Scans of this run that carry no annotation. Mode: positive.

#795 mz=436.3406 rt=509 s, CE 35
341.345 2
389.859 9
391.051 100
391.907 2
392.816 4
394.992 8
400.237 2
406.164 2
417.890 6
418.793 5

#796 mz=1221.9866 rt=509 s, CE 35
766.067 5
778.085 5
866.021 5
878.109 18
890.169 18
969.990 7
978.040 19
990.116 53
1090.194 100
1091.292 9

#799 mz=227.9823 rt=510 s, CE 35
186.960 100
210.015 2

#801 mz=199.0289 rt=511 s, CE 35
69.081 14
81.049 11
82.986 18
95.105 9
97.056 24
100.021 11
107.117 15
111.048 27
121.071 12
157.930 100

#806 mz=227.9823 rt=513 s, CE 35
186.873 100
209.988 4

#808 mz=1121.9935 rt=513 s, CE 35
567.301 6
666.357 9
778.341 13
779.132 6
790.293 7
878.258 18
890.032 38
985.342 6
990.156 100
991.307 27

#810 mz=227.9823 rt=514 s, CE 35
186.947 100
210.152 2

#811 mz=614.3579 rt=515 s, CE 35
296.769 34
357.179 34
567.642 85
573.205 58
588.926 48
593.375 78
595.915 100
596.799 85
597.458 45
598.745 52

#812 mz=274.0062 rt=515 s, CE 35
163.022 10
175.107 20
188.936 12
217.123 16
229.151 23
230.061 10
233.051 100
255.257 39
255.896 40
257.126 10

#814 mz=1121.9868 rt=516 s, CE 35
766.859 11
778.196 16
790.265 8
858.091 6
878.050 26
879.350 13
890.036 23
890.764 6
990.109 100
991.112 11

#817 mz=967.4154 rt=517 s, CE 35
686.545 16
788.693 26
886.673 21
931.718 16
940.681 62
948.852 100

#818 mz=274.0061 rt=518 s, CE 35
163.049 28
189.150 30
227.128 18
228.116 46
230.082 44
233.031 87
245.044 32
256.158 100
258.297 17
265.080 19

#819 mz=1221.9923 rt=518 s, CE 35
765.948 11
778.206 8
878.058 19
890.217 22
958.050 3
978.090 17
979.275 4
990.196 58
1090.176 100
1091.087 13

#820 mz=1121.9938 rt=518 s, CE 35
678.121 8
778.130 16
779.288 6
790.186 7
858.143 7
878.141 30
890.115 46
970.442 6
990.140 100
991.266 15

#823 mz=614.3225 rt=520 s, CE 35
438.119 40
554.561 58
568.801 77
572.728 29
578.938 34
585.929 21
595.727 100
597.119 80
598.943 38
605.458 42

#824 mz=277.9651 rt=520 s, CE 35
177.136 3
179.155 3
203.186 3
231.832 6
235.178 100
236.225 31
237.031 45
254.866 4
259.300 10
260.153 14

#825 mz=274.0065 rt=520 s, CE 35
160.974 6
163.124 6
228.102 9
232.138 16
232.967 100
246.905 7
250.845 12
255.281 34
256.172 32
265.029 19

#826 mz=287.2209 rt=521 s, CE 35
125.021 8
189.094 11
199.218 24
209.023 10
216.965 12
224.949 18
245.863 48
263.990 7
268.945 100
270.041 15

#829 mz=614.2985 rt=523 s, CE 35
251.199 55
520.149 30
525.840 21
542.748 33
569.629 24
572.894 100
577.926 57
595.537 66
597.032 37
612.489 21

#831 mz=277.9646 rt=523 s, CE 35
177.213 6
222.047 6
232.001 12
235.185 100
236.123 23
236.928 46
249.902 12
254.855 8
259.030 5
260.013 16

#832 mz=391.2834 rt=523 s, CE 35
148.940 100
150.099 47
167.032 24
279.962 48
345.988 41
350.903 48
364.866 23
366.039 27
374.082 18
375.039 60

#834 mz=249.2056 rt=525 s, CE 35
115.057 39
117.017 20
173.012 100
174.911 10
193.129 8
203.035 14
207.168 9
208.037 13
220.901 7
231.186 16

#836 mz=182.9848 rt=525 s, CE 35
141.887 100
165.002 1

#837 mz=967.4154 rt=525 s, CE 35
489.989 33
683.671 23
853.017 20
921.633 100
925.695 34
934.351 35
935.003 18
959.221 100

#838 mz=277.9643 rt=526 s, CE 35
193.117 2
201.213 2
231.195 2
232.002 4
235.145 100
237.034 49
250.020 3
259.269 10
259.913 15
263.127 3

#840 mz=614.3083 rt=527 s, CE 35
359.243 35
478.984 27
522.383 59
551.645 34
554.927 57
568.062 49
572.677 54
593.768 100
595.663 72
596.624 51

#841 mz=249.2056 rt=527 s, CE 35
101.002 8
114.882 33
116.992 12
173.025 100
174.906 10
203.134 6
205.017 5
207.957 11
208.990 5
231.071 14

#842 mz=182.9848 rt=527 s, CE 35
141.849 100
165.081 2

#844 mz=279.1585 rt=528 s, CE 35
149.019 19
167.028 28
204.842 100
223.127 3
232.895 3
234.953 6
237.940 15
250.967 3
251.810 3
260.896 9

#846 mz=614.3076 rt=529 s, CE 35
233.267 52
303.227 50
507.965 39
551.731 38
570.772 100
572.607 56
595.913 67
596.522 65
598.358 60
605.906 49

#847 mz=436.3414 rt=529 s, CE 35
149.046 4
260.914 2
278.910 4
281.272 2
391.035 100
394.759 2
418.115 3
418.888 3
420.130 2
424.154 4

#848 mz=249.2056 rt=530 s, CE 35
101.128 5
115.008 27
117.052 10
172.986 100
174.868 13
193.106 9
203.065 6
207.940 7
208.836 6
231.165 15

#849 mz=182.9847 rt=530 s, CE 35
141.863 100
159.796 2
164.999 1

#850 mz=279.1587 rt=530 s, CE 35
148.920 34
167.029 27
201.116 5
204.876 100
223.033 3
237.760 22
243.277 4
251.191 3
256.046 3
260.899 24

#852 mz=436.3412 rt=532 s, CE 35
149.029 2
279.006 3
364.854 1
390.964 100
394.873 11
395.920 2
407.965 1
418.257 1
419.007 1
430.364 1

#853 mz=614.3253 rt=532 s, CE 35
357.708 19
467.881 17
521.102 19
559.668 56
572.873 100
586.702 41
588.525 20
590.463 22
594.287 53
599.854 19

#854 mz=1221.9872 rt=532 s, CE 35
766.311 5
777.994 8
876.360 3
878.119 24
890.145 27
978.198 36
990.139 67
1069.996 13
1090.143 100
1091.370 8

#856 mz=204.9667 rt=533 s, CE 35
132.893 27
135.043 16
149.063 32
158.932 100
161.048 26
162.901 17
164.010 46
176.996 36
187.010 39
190.097 16

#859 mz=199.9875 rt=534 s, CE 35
111.117 1
158.863 100
181.831 4

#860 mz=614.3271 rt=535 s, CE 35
222.245 42
420.711 58
470.913 56
567.936 68
572.931 46
578.724 86
583.367 76
595.659 44
596.846 100
611.761 26

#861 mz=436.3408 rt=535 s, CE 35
149.179 3
278.954 2
390.997 100
391.744 2
394.922 7
408.887 1
412.871 1
417.663 1
418.660 2
427.042 4

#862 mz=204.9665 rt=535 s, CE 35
114.868 19
149.052 27
159.019 100
160.915 24
162.849 27
164.037 57
176.802 32
181.977 16
187.041 52
189.957 14

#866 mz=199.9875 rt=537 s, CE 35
158.885 100
182.020 4

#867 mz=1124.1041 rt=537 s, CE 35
432.046 24
556.308 30
667.229 38
766.917 31
878.887 57
891.382 84
991.151 12
992.167 100
992.818 77

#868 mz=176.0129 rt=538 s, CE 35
88.120 2
119.100 2
129.906 22
132.948 4
135.058 46
136.949 2
146.908 3
148.073 12
153.020 2
157.911 100

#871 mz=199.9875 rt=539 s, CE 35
158.985 100
176.839 1
182.036 3

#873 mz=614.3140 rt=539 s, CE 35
282.193 33
441.926 62
468.502 50
513.924 55
539.024 30
559.076 100
567.741 29
568.418 57
578.703 39
597.834 67

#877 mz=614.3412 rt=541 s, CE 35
273.015 34
355.971 40
519.708 25
567.860 26
568.509 32
569.843 58
582.389 100
584.235 23
596.079 89
596.968 25

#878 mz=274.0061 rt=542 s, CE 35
201.128 12
214.894 9
217.238 15
228.166 9
231.085 14
232.802 100
251.011 10
255.081 17
256.136 63
257.956 23

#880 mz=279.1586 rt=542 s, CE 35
148.959 33
166.899 20
203.181 3
204.866 100
222.909 4
235.039 5
236.179 5
237.972 15
252.115 4
260.997 15

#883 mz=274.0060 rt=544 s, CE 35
215.032 11
217.215 20
227.795 11
232.969 68
244.217 11
245.193 11
246.303 26
250.859 24
256.214 100
256.832 13

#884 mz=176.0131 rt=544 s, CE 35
98.943 2
129.978 16
133.010 2
135.030 56
136.893 2
148.003 10
153.008 6
157.916 100
159.106 2
160.048 2

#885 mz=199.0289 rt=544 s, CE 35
68.939 21
81.115 11
83.067 39
92.988 17
95.047 15
96.953 40
107.047 20
111.064 33
121.105 17
157.890 100

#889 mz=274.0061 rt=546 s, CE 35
133.107 11
151.968 10
191.189 23
203.160 30
213.191 7
214.990 10
231.076 37
232.945 100
250.769 35
261.867 8

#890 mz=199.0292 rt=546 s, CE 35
69.025 18
80.990 16
83.040 31
92.957 12
95.012 18
96.969 31
107.069 16
111.130 27
121.070 16
158.001 100

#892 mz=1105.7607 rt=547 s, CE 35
543.221 100
1061.374 69

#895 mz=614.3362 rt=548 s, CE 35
430.732 41
524.654 29
534.909 86
543.235 74
568.103 74
572.747 24
577.847 38
593.144 68
595.811 100
614.332 89

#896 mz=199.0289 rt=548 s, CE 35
69.028 17
80.988 23
82.945 35
93.069 15
94.952 19
97.013 34
106.971 20
110.897 31
121.092 18
158.058 100

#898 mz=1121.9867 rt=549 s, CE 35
554.923 4
758.118 5
766.156 15
778.046 20
790.141 4
877.996 47
890.170 36
891.175 7
969.971 6
990.114 100

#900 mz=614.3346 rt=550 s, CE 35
271.066 18
474.186 7
480.025 24
480.889 18
567.984 57
573.065 18
596.209 100
597.160 38
605.381 32
607.610 23

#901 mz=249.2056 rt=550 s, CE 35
101.016 7
114.953 42
117.062 10
132.875 7
173.131 100
174.962 7
203.124 21
208.025 10
209.002 8
231.029 30

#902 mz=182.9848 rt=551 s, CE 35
141.860 100
159.825 2
165.066 1

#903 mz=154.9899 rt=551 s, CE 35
113.987 100
131.907 1
136.938 2

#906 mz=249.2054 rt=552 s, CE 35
100.885 8
114.965 38
117.048 15
173.076 100
175.002 13
193.083 4
202.968 13
207.830 7
208.829 7
231.046 16

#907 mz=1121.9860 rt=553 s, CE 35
566.140 3
766.444 5
778.160 25
789.984 9
790.906 3
878.072 36
879.206 7
890.150 36
990.191 100
991.296 6

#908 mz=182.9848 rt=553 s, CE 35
141.899 100
159.945 1
164.971 1

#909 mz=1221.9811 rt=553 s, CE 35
766.165 4
767.146 4
878.055 18
879.113 5
890.125 20
958.201 5
978.163 20
990.242 36
991.248 5
1090.095 100

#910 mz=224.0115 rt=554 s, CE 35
152.030 25
152.976 20
178.049 16
179.943 13
182.934 100
205.163 18
205.967 22
206.934 66
207.989 73
211.157 11

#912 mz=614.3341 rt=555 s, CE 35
298.820 25
550.949 33
555.039 22
567.746 26
572.783 100
573.712 42
579.123 47
582.696 37
594.535 81
596.270 93

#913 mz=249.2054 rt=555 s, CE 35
114.999 32
117.043 12
172.964 100
174.985 10
192.987 5
203.013 9
208.019 15
209.064 5
220.897 11
231.000 15

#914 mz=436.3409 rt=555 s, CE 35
239.208 2
278.705 2
390.984 100
391.699 2
394.943 7
406.996 1
413.731 1
417.804 6
418.957 5
421.049 2

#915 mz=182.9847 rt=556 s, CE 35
105.071 1
141.853 100

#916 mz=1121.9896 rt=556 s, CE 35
767.269 14
778.159 15
779.237 7
878.326 43
879.305 19
890.054 34
969.944 9
990.210 100
991.161 19
1071.368 7

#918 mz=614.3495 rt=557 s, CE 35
508.193 39
509.730 27
527.528 39
558.300 35
569.120 28
571.101 30
573.012 100
578.899 76
588.828 44
595.547 51

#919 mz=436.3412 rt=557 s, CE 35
149.001 11
279.230 2
391.137 100
394.180 4
395.046 3
400.686 3
407.054 2
417.921 4
419.490 3
427.057 2

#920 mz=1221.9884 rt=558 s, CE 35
551.980 3
766.091 6
778.112 9
878.075 25
890.016 11
978.170 32
979.007 4
990.083 48
1090.063 100
1091.066 9

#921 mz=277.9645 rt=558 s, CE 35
177.117 7
219.056 5
234.097 4
235.206 100
236.264 28
236.919 42
250.022 4
259.263 5
259.994 19
263.195 6

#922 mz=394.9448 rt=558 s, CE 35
118.099 21
229.280 19
264.843 40
333.040 21
339.116 29
353.871 100
355.116 24
365.055 46
377.166 61
385.896 26

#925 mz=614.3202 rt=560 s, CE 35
539.901 27
570.912 38
583.081 55
588.904 64
591.142 30
595.636 100
596.519 79
597.533 67
600.330 31
605.951 41

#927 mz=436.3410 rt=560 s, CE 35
149.069 2
176.073 1
192.185 1
256.900 1
260.262 3
391.064 100
394.893 2
411.655 1
417.947 6
418.864 1

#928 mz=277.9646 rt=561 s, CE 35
177.229 8
199.141 4
221.246 5
232.085 7
235.201 100
236.744 67
250.084 4
254.809 6
259.079 12
259.999 19

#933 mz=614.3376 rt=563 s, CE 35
270.334 34
480.197 40
523.940 36
569.361 25
576.128 51
586.285 67
595.176 35
595.991 34
596.615 25
605.143 100

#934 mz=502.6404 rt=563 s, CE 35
280.839 68
283.087 20
412.819 26
424.453 90
455.957 20
457.012 75
467.311 39
470.015 24
485.146 100
486.780 98

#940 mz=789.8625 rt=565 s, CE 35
741.744 46
743.995 78
775.156 100

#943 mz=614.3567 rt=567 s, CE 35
220.879 12
418.994 17
559.590 13
568.145 49
570.997 13
572.669 25
584.381 16
590.610 20
595.969 100
597.391 24

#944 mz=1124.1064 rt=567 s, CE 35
780.226 16
785.218 9
880.332 12
891.118 26
892.177 16
990.253 33
992.353 100
1108.714 21

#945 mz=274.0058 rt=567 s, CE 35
144.997 10
159.152 13
162.955 17
228.232 15
229.963 19
232.830 100
249.925 11
251.039 39
255.237 41
256.003 68

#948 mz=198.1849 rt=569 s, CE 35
69.080 41
80.992 39
83.037 77
92.917 41
95.061 40
96.930 95
106.910 44
121.074 42
156.901 100
179.957 59

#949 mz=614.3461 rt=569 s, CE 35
289.309 20
468.085 18
546.925 20
552.459 57
556.572 27
583.306 40
584.212 19
595.226 46
595.954 100
596.668 45

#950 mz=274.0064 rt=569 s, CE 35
151.192 8
161.122 9
198.924 14
228.027 15
233.005 100
245.094 14
246.068 12
255.273 66
256.102 28
262.123 33

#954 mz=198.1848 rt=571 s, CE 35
69.039 50
81.030 51
83.038 100
93.026 44
95.039 36
96.965 80
106.940 45
121.119 48
157.070 61
180.051 49

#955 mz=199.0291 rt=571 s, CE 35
69.019 22
81.021 20
82.986 42
96.997 42
107.022 21
111.021 36
114.025 16
120.965 20
128.034 16
157.922 100

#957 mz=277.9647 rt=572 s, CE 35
135.137 2
163.206 4
177.099 2
191.188 2
231.013 8
232.052 3
235.210 100
237.020 45
259.190 9
260.154 14

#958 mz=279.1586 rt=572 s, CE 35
149.017 50
166.924 25
201.162 4
204.998 100
208.123 2
232.849 3
234.736 2
236.138 5
252.005 2
260.957 30

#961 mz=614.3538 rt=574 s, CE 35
454.510 43
491.954 65
533.045 38
534.660 35
561.603 68
568.798 100
573.097 40
593.021 53
595.774 47
596.692 80

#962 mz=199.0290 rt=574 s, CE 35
68.957 16
81.046 16
83.104 22
93.006 16
95.066 15
97.032 32
107.031 20
111.086 24
121.116 13
157.905 100

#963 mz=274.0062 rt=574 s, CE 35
121.031 11
149.085 8
163.147 24
181.084 7
199.177 7
201.227 7
232.901 100
250.835 33
256.224 73
262.949 9

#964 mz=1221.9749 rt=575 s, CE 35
766.055 10
778.143 12
878.193 26
890.108 14
978.119 29
979.303 8
990.239 90
1070.225 7
1089.624 8
1090.230 100

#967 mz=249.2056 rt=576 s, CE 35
100.974 6
117.006 16
173.035 100
174.877 8
193.030 7
202.994 15
208.056 10
209.046 8
221.010 10
231.000 29

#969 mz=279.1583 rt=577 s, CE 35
148.978 29
167.020 20
201.134 4
204.969 100
221.058 4
236.878 3
237.889 23
243.166 5
251.130 5
261.023 22

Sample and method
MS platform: LTQ-FT (Thermo Fisher Scientific)
This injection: a blank or control run
Project: LC-MS analysis of parsley
Repository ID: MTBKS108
